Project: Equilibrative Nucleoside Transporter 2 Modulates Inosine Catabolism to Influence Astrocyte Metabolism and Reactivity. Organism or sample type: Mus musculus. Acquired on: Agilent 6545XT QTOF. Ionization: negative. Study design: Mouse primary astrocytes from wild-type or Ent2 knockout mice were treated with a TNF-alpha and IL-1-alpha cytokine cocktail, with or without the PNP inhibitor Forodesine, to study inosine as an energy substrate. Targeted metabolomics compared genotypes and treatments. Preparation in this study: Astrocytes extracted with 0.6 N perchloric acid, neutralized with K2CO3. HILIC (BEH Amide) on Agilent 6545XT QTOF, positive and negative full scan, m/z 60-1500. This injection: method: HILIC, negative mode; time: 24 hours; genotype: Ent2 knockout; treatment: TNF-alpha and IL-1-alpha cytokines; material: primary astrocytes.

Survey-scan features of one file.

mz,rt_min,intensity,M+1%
79.0,6.92,2.6e3,-
255.2,6.96,4.1e2,-
79.0,7.05,2.2e3,-
176.9,7.08,8.4e2,-
234.0,7.08,6.7e2,-
85.0,7.09,8.9e2,-
79.0,7.12,2.1e3,-
116.9,7.14,6.7e2,-
417.1,7.18,4.3e2,-
79.0,7.19,1.7e3,-
85.0,7.19,7.5e2,-
66.0,7.22,5.0e2,-
79.0,7.23,1.9e3,-
85.0,7.28,9.0e2,-
197.0,7.30,1.2e3,-
79.0,7.34,1.7e3,-
194.9,7.35,1.7e3,-
85.0,7.36,8.5e2,-
85.0,7.41,9.4e2,-
79.0,7.48,1.4e3,-
164.0,7.54,5.7e2,-
85.0,7.56,8.0e2,-
80.9,7.56,4.2e2,-
121.0,7.57,2.3e3,-
85.0,7.70,8.1e2,-
79.0,7.71,1.4e3,-
111.0,7.75,9.0e2,-
234.0,7.75,6.1e2,-
79.0,7.82,1.4e3,-
234.0,7.83,6.3e2,-
197.0,7.90,1.2e3,-
80.9,7.90,3.9e2,-
85.0,7.96,7.9e2,-
194.9,8.03,1.6e3,-
197.0,8.05,1.3e3,-
234.0,8.06,6.1e2,-
234.0,8.10,6.8e2,-
483.7,8.13,4.3e2,-
85.0,8.14,8.0e2,-
79.0,8.15,1.3e3,-
197.0,8.15,1.2e3,-
234.0,8.18,7.2e2,-
156.9,8.21,3.9e2,-
79.0,8.25,1.3e3,-
234.0,8.30,6.2e2,-
79.0,8.32,1.2e3,-
77.0,8.32,1.0e3,-
234.0,8.36,6.6e2,-
234.0,8.39,6.0e2,-
436.1,8.44,4.0e2,-
197.0,8.48,1.2e3,-
252.0,8.48,4.1e2,-
85.0,8.49,7.4e2,-
336.9,8.49,4.4e2,-
295.0,8.51,5.4e2,-
234.0,8.55,5.8e2,-
234.0,8.59,7.2e2,-
684.3,8.62,4.0e2,-
79.0,8.64,1.2e3,-
197.0,8.64,1.7e3,-
683.3,8.65,1.1e3,-
173.0,8.66,6.7e3,-
156.9,8.68,4.5e2,-
174.0,8.70,6.5e2,-
97.0,8.72,3.9e2,-
234.0,8.81,6.7e2,-
179.0,8.81,5.1e2,-
79.0,8.88,9.6e2,-
234.0,8.92,5.8e2,-
197.0,8.94,1.4e3,-
120.0,8.96,3.9e2,-
79.0,9.00,1.1e3,-
79.0,9.08,1.1e3,-
66.0,9.09,4.9e2,-
136.9,9.10,1.5e3,-
79.0,9.11,1.0e3,-
234.0,9.12,6.6e2,-
179.0,9.14,3.9e2,-
255.2,9.19,3.9e2,-
79.0,9.20,1.0e3,-
155.9,9.23,5.8e2,-
197.0,9.29,1.2e3,-
79.0,9.29,1.1e3,-
258.9,9.30,7.8e2,-
234.0,9.30,5.4e2,-
257.0,9.34,5.3e2,-
79.0,9.35,1.0e3,-
197.0,9.39,1.3e3,-
97.0,9.41,4.2e2,-
234.0,9.42,6.0e2,-
303.5,9.42,3.9e2,-
119.0,9.43,2.8e3,15
234.0,9.49,5.4e2,-
197.0,9.56,1.2e3,-
234.0,9.57,5.3e2,-
197.0,9.63,1.1e3,-
79.0,9.75,1.1e3,-
234.0,9.80,5.7e2,-
120.0,9.82,4.1e2,-
97.0,9.86,4.4e2,-
79.0,9.88,9.5e2,-
120.0,9.88,4.4e2,-
234.0,9.89,6.1e2,-
197.0,9.90,1.2e3,-
469.1,9.91,4.8e2,-
78.0,9.92,7.9e2,-
79.0,9.93,9.7e2,-
463.1,9.93,4.0e2,-
79.0,10.01,8.9e2,-
120.0,10.01,5.3e2,-
197.0,10.03,1.2e3,-
120.0,10.04,4.4e2,-
234.0,10.08,6.6e2,-
79.0,10.09,9.4e2,-
120.0,10.10,4.3e2,-
120.0,10.13,4.9e2,-
79.0,10.13,8.0e2,-
272.9,10.13,4.5e2,-
197.0,10.14,1.2e3,-
79.0,10.17,8.8e2,-
234.0,10.17,5.9e2,-
120.0,10.20,4.0e2,-
197.0,10.21,1.2e3,-
208.0,10.23,4.4e2,-
234.0,10.25,6.2e2,-
234.0,10.28,5.8e2,-
79.0,10.30,9.9e2,-
85.0,10.30,4.9e2,-
463.1,10.30,4.6e2,-
197.0,10.31,1.2e3,-
79.0,10.34,8.6e2,-
120.0,10.35,4.5e2,-
179.0,10.37,4.1e2,-
79.0,10.39,7.6e2,-
120.0,10.40,4.2e2,-
234.0,10.42,6.5e2,-
79.0,10.49,8.3e2,-
197.0,10.53,1.2e3,-
120.0,10.55,5.6e2,-
234.0,10.58,6.3e2,-
120.0,10.61,5.0e2,-
303.5,10.65,4.8e2,-
199.0,10.66,5.6e2,-
234.0,10.69,5.7e2,-
347.1,10.70,4.0e2,-
175.0,10.72,5.2e2,-
79.0,10.75,7.7e2,-
120.0,10.75,4.7e2,-
260.1,10.83,4.5e2,-
120.0,10.85,4.7e2,-
197.0,10.91,1.3e3,-
154.9,10.92,4.8e3,-
120.0,10.93,5.5e2,-
232.9,10.96,1.6e3,-
463.1,10.97,5.0e2,-
79.0,10.99,7.5e2,-
234.0,11.01,7.0e2,-
79.0,11.02,7.6e2,-
489.1,11.02,3.9e2,-
121.0,11.07,2.1e3,-
120.0,11.10,5.8e2,-
95.0,11.12,2.3e3,-
197.0,11.13,1.2e3,-
234.0,11.13,7.3e2,-
79.0,11.14,6.5e2,-
292.9,11.16,6.4e2,-
120.0,11.25,5.8e2,-
79.0,11.27,7.9e2,-
463.0,11.27,4.6e2,-
197.0,11.30,1.2e3,-
77.0,11.31,1.1e4,-
234.0,11.32,7.2e2,-
467.1,11.32,4.1e2,-
79.0,11.34,8.1e2,-
426.1,11.34,7.3e2,-
335.9,11.34,5.1e2,-
120.0,11.36,6.1e2,-
301.0,11.36,4.9e2,-
396.9,11.37,5.5e2,-
466.9,11.38,4.5e2,-
360.9,11.38,4.3e2,-
247.1,11.38,3.9e2,-
372.1,11.41,4.1e2,-
425.6,11.41,3.9e2,-
336.9,11.42,1.7e3,23
234.0,11.42,8.5e2,-
265.1,11.42,5.9e2,-
164.0,11.43,1.9e3,-
463.1,11.43,6.8e2,-
489.4,11.43,6.0e2,-
252.0,11.44,1.0e3,-
120.0,11.45,6.4e2,-
251.0,11.45,5.2e2,-
147.0,11.47,1.2e3,-
484.1,11.47,7.4e2,-
344.0,11.47,5.5e2,-
234.0,11.48,9.0e2,-
463.0,11.49,6.3e2,-
489.1,11.50,4.0e2,-
416.1,11.52,4.6e2,-
163.1,11.52,4.1e2,-
259.6,11.52,1.3e3,-
404.1,11.52,4.2e2,-
436.1,11.53,8.6e2,-
463.0,11.53,6.6e2,-
477.7,11.54,1.2e3,-
79.0,11.54,4.9e2,-
469.4,11.54,4.1e2,-
120.0,11.55,6.2e2,-
468.7,11.55,4.9e2,-
426.6,11.56,4.7e2,-
463.0,11.57,7.7e2,-
347.1,11.57,5.1e2,-
281.1,11.58,3.9e2,-
303.5,11.59,5.7e2,-
120.0,11.60,8.6e2,-
489.7,11.60,5.3e2,-
435.1,11.61,3.9e3,-
79.0,11.61,5.4e2,-
478.1,11.62,7.1e2,-
467.0,11.63,4.9e2,-
617.1,11.63,4.6e2,-
483.7,11.64,1.1e3,-
189.0,11.64,6.8e2,-
417.1,11.66,7.9e2,-
260.1,11.66,5.2e2,-
477.4,11.67,5.6e2,-
516.6,11.70,4.6e2,-
120.0,11.72,6.1e2,-
467.0,11.74,3.9e2,-
463.4,11.77,4.7e2,-
478.4,11.77,4.5e2,-
484.4,11.77,4.0e2,-
463.1,11.77,8.3e2,-
608.1,11.77,4.4e2,-
508.1,11.79,4.2e2,-
469.1,11.80,6.4e2,-
208.0,11.82,6.2e2,-
483.4,11.86,8.9e2,-
463.0,11.91,6.1e2,-
478.4,11.92,3.9e2,-
463.0,11.95,5.8e2,-
120.0,11.97,6.3e2,-
517.1,12.03,4.0e2,-
146.0,12.06,1.4e4,-
463.1,12.09,7.2e2,-
100.9,12.19,6.1e3,-
463.1,12.20,6.0e2,-
98.9,12.21,2.2e4,-
83.0,12.24,1.3e3,-
85.0,12.26,4.9e2,-
463.1,12.38,4.6e2,-
190.0,12.66,6.2e3,-
66.0,12.76,1.2e3,-
234.0,12.81,2.0e3,-
73.0,13.84,5.6e2,-
197.0,14.01,4.0e2,-
197.0,15.39,4.7e2,-
